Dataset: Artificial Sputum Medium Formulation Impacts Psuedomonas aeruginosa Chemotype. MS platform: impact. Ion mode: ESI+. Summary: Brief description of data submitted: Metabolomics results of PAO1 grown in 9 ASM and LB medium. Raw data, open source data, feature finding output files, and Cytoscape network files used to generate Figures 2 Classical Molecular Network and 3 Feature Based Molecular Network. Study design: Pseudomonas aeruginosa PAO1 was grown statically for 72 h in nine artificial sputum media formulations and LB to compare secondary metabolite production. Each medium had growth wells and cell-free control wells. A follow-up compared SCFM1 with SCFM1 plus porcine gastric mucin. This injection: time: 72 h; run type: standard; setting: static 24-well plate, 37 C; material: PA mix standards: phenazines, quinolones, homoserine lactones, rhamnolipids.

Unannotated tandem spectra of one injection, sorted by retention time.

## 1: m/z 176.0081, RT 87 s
x: 116.0060; y: 386
x: 107.0001; y: 1000
x: 98.9773; y: 212
x: 97.9950; y: 727
x: 90.9826; y: 120
x: 86.0041; y: 229
x: 77.0000; y: 345
x: 72.9912; y: 120
x: 67.9955; y: 468
x: 58.9895; y: 466

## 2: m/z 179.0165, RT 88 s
x: 166.0028; y: 87
x: 159.0052; y: 103
x: 140.9960; y: 99
x: 140.0099; y: 184
x: 115.0081; y: 133
x: 110.0093; y: 396
x: 103.0090; y: 129
x: 102.9968; y: 158
x: 101.0045; y: 1000
x: 98.9772; y: 140

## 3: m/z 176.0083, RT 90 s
x: 137.0041; y: 237
x: 116.0056; y: 1000
x: 107.0012; y: 626
x: 98.9859; y: 167
x: 97.9950; y: 819
x: 86.0031; y: 184
x: 76.9999; y: 177
x: 72.9939; y: 132
x: 67.9951; y: 348
x: 58.9900; y: 348

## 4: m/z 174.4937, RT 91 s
x: 150.9522; y: 116
x: 137.0047; y: 250
x: 116.0053; y: 761
x: 107.9913; y: 117
x: 107.0010; y: 1000
x: 97.9958; y: 393
x: 97.9687; y: 92
x: 77.0001; y: 87
x: 67.9954; y: 270
x: 58.9907; y: 416

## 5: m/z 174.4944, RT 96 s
x: 146.0061; y: 292
x: 137.0026; y: 167
x: 116.0057; y: 796
x: 107.0015; y: 929
x: 97.9958; y: 1000
x: 79.0214; y: 192
x: 76.9985; y: 391
x: 72.9930; y: 481
x: 67.9937; y: 325
x: 58.9912; y: 271

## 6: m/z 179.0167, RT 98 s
x: 167.0001; y: 45
x: 140.0114; y: 59
x: 119.0141; y: 129
x: 110.0087; y: 146
x: 102.9992; y: 78
x: 102.9526; y: 126
x: 102.0086; y: 55
x: 101.0037; y: 1000
x: 97.9954; y: 55
x: 69.9911; y: 44

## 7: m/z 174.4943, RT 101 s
x: 146.0059; y: 148
x: 137.0008; y: 182
x: 116.0062; y: 1000
x: 107.0011; y: 894
x: 98.9767; y: 147
x: 97.9955; y: 762
x: 86.0040; y: 210
x: 76.9978; y: 186
x: 72.9390; y: 141
x: 58.9904; y: 194

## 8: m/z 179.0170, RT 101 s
x: 159.0053; y: 113
x: 145.0085; y: 74
x: 110.0086; y: 141
x: 107.9980; y: 133
x: 103.0009; y: 150
x: 102.9552; y: 87
x: 102.0011; y: 148
x: 101.0040; y: 1000
x: 88.0017; y: 73
x: 77.0017; y: 126

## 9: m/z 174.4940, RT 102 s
x: 125.0138; y: 254
x: 116.0046; y: 732
x: 107.9913; y: 146
x: 107.0005; y: 1000
x: 97.9955; y: 808
x: 89.9811; y: 172
x: 86.0074; y: 134
x: 76.9998; y: 259
x: 72.9927; y: 314
x: 67.9943; y: 887

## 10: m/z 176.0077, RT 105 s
x: 116.0057; y: 479
x: 108.9940; y: 111
x: 107.0002; y: 727
x: 98.9883; y: 182
x: 98.9752; y: 406
x: 97.9955; y: 1000
x: 86.0057; y: 322
x: 76.9992; y: 323
x: 67.9952; y: 367
x: 58.9901; y: 227

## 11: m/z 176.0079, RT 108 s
x: 116.0053; y: 377
x: 106.9998; y: 660
x: 98.9749; y: 262
x: 97.9955; y: 1000
x: 86.0041; y: 160
x: 76.9988; y: 161
x: 68.9913; y: 249
x: 67.9953; y: 179
x: 59.9874; y: 165
x: 58.9905; y: 177

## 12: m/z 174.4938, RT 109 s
x: 116.9093; y: 106
x: 116.0056; y: 459
x: 107.0014; y: 1000
x: 97.9962; y: 611
x: 86.0038; y: 148
x: 79.0210; y: 158
x: 76.9988; y: 135
x: 72.9927; y: 201
x: 67.9937; y: 268
x: 58.9903; y: 526
